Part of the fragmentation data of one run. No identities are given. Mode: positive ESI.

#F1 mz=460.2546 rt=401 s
strong (>30%): 460.259
medium (5-30%): 457.310
weak (<5%): 149.904 173.108 179.132 207.014 218.109 318.133 320.188 325.220 339.130 342.016 355.211 362.243 386.814 421.375 430.049 445.056 445.292 457.751 458.019 458.316

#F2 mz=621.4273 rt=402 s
strong (>30%): 621.435
medium (5-30%): 121.100 158.968 200.953 207.077 221.161 232.924 251.141 252.986 270.316 319.165 336.260 359.789 379.946 426.253 471.682 490.217 503.276 505.278 591.423 592.422 619.443

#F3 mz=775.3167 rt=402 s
strong (>30%): 375.249 775.322
medium (5-30%): 109.053 189.084 244.053 255.101 299.155 319.161 405.218 485.914 490.243 517.340 573.285 584.290 676.252 677.255 678.250 679.262 696.410 701.866 726.708 731.311

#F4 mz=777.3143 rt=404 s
strong (>30%): 775.325 777.323
medium (5-30%): 113.094 317.112 319.160 337.173 375.249 376.261 490.245 589.320 676.254 678.250
weak (<5%): 201.134 320.127 336.139 336.920 462.137 497.308 500.731 566.294 579.213 580.175

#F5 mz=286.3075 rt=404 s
strong (>30%): 286.311
medium (5-30%): 218.918 220.936 221.108 239.243 252.147 256.138 258.896 284.296 284.333
weak (<5%): 170.015 252.176

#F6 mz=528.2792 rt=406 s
strong (>30%): 528.286
medium (5-30%): 165.089 219.053 232.924 241.099 249.183 259.130 304.217 329.132 338.112 377.262 389.883 393.135 398.892 403.256 417.276 509.346 525.316 526.218 526.286 526.718
weak (<5%): 462.017

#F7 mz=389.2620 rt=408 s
strong (>30%): 389.266
medium (5-30%): 386.298 387.245
weak (<5%): 134.116 142.994 149.094 175.051 207.066 234.086 267.088 268.117 272.001 275.207 286.958 303.115 307.045 323.210 338.815 345.872 349.185 371.212 387.300

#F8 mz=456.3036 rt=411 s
strong (>30%): 456.308
medium (5-30%): 69.909 127.021 159.128 164.088 183.055 191.091 193.158 208.124 219.174 236.093 287.115 327.269 378.299 413.279 422.061 424.056 428.310 438.300 453.801
weak (<5%): 233.161 389.260

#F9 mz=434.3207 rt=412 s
strong (>30%): 128.106 222.157 363.255 396.040 400.044 432.272 434.324
medium (5-30%): 136.971 147.945 157.811 193.158 250.145 251.148 265.109 297.042 302.156 345.158 356.035 356.683 417.321 420.228 431.288

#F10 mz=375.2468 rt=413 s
strong (>30%): 375.251
medium (5-30%): 290.082 373.233
weak (<5%): 125.134 145.947 148.126 152.085 160.938 179.033 189.005 212.086 250.155 266.172 271.192 288.923 290.142 297.252 324.070 345.880 358.172 358.210 373.135

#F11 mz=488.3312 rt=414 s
strong (>30%): 129.118 155.068 171.089 177.084 183.100 215.008 226.948 232.120 245.137 273.168 274.143 288.160 326.251 380.124 386.192 408.165 419.180 437.192 441.488 455.154 473.304 488.333

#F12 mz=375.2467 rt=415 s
strong (>30%): 375.252
weak (<5%): 121.061 124.967 138.104 161.096 170.036 236.983 248.966 250.123 254.907 262.182 267.069 281.150 288.921 290.082 310.216 314.167 327.009 329.161 355.237 372.209 373.181

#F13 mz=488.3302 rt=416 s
strong (>30%): 274.140 288.156
medium (5-30%): 231.100 245.141 265.147 267.150 273.154 275.144 285.134 289.154 306.169 363.137 365.138 379.050 380.322 401.163 406.164 414.812 418.024 456.312 486.328 488.333

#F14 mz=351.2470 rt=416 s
strong (>30%): 351.250
medium (5-30%): 349.180
weak (<5%): 86.957 133.095 135.118 139.081 144.076 147.077 151.012 160.131 163.040 167.045 191.106 232.066 233.119 237.103 281.144 324.163 327.225 340.069 349.258 349.300

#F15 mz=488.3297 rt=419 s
strong (>30%): 274.141 288.157
medium (5-30%): 245.137 258.145 275.145 289.161 306.169 307.177 470.324 486.299 488.335
weak (<5%): 76.045 145.904 148.078 191.091 205.110 259.149 260.149 290.165 351.252 358.197 471.319

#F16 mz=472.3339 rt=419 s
strong (>30%): 470.323 472.339
medium (5-30%): 112.992 148.070 188.106 191.096 223.082 225.090 226.947 235.036 241.081 258.156 285.161 298.869 302.142 311.184 359.212 393.321 413.205 431.254 454.326 455.327

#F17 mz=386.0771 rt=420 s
strong (>30%): 166.981 168.075 223.148 228.133 232.126 235.751 240.099 248.104 249.108 255.120 261.222 264.173 284.298 290.990 295.179 327.160 329.204 363.057 365.662 369.124 382.264 384.301

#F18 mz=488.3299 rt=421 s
strong (>30%): 274.142 288.157
medium (5-30%): 245.139 258.146 259.151 275.145 289.162 306.168 470.324 488.335
weak (<5%): 134.059 191.091 205.103 237.096 246.145 276.145 290.165 307.167 308.177 438.293 456.303 471.329

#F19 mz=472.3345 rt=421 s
strong (>30%): 470.325 472.340
weak (<5%): 135.111 179.081 191.090 191.128 232.093 257.145 265.125 292.162 294.189 330.205 346.357 358.153 359.257 361.217 423.211 424.271 425.165 440.815 469.355 470.239

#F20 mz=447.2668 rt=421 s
strong (>30%): 447.272
weak (<5%): 103.054 110.097 128.108 139.107 163.157 178.020 183.119 184.068 189.148 203.176 245.223 262.189 272.179 287.127 287.161 315.198 354.214 402.864 422.294 432.350 444.263

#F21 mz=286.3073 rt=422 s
strong (>30%): 286.311
medium (5-30%): 284.331
weak (<5%): 105.068 130.164 133.109 141.970 144.098 147.125 163.106 165.877 181.153 244.096 267.099 268.301 284.299

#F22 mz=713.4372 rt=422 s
strong (>30%): 713.444
medium (5-30%): 177.092 235.132 290.169 307.178 323.175 333.177 386.102 401.209 403.248 600.357 614.382
weak (<5%): 113.067 208.069 213.093 216.101 238.094 322.146 333.231 457.257 568.266 634.933

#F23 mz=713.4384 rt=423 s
strong (>30%): 713.445
medium (5-30%): 290.173 472.338 600.369 614.384 615.385
weak (<5%): 204.142 215.140 260.124 270.314 302.071 311.254 333.174 334.175 362.929 486.295 499.334 522.080 569.272 601.365 617.393 709.053

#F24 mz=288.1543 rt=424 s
strong (>30%): 286.312
medium (5-30%): 111.013 139.147 141.012 156.979 187.090 273.209 288.158
weak (<5%): 68.956 113.062 133.102 220.942 221.146 233.094 242.167 268.304

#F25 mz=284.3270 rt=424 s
strong (>30%): 284.331
medium (5-30%): 109.064 110.097 121.098 162.015 182.129 195.177 197.024 204.093 216.877 221.949 229.108 234.951 244.233 257.116 262.923 264.122 265.248 268.306 273.743

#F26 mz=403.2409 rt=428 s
strong (>30%): 403.244
medium (5-30%): 132.990 139.036 140.993 166.046 170.052 174.867 224.908 240.105 249.117 254.085 264.898 285.198 327.200 351.202 357.216 365.111 366.097 367.224 368.006 400.894 401.212

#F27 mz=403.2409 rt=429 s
strong (>30%): 403.245
medium (5-30%): 187.057 259.073 283.265 400.217 401.220 401.273
weak (<5%): 109.101 135.054 139.074 153.038 193.081 218.915 269.161 291.154 299.175 315.672 325.658 338.914 343.222 366.095 372.301

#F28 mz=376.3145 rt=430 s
strong (>30%): 376.319
weak (<5%): 98.973 153.107 172.983 183.119 224.115 237.002 264.119 275.164 296.268 301.134 311.257 315.138 315.167 322.285 334.413 344.276 357.296 373.234 374.255 374.293 374.320

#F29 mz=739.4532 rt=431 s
strong (>30%): 739.462
medium (5-30%): 158.963 195.146 225.123 226.951 230.116 261.120 299.214 312.258 319.192 362.948 376.329 389.267 425.231 437.342 452.318 515.306 516.310 626.379 627.388 735.397 736.552

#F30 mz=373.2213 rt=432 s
strong (>30%): 211.100 262.121 264.931 304.944 306.116 311.258 373.226
medium (5-30%): 119.088 151.112 171.938 174.087 245.223 257.177 258.279 269.180 287.188 289.198 327.218 328.223 333.238 353.204 371.164

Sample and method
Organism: Cyanobacteria
Acquired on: maXis
Preparation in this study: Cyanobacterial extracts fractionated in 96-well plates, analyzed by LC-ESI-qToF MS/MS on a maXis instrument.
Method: LC-ESI-qToF MS/MS, maXis
Data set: Cyanobacteria
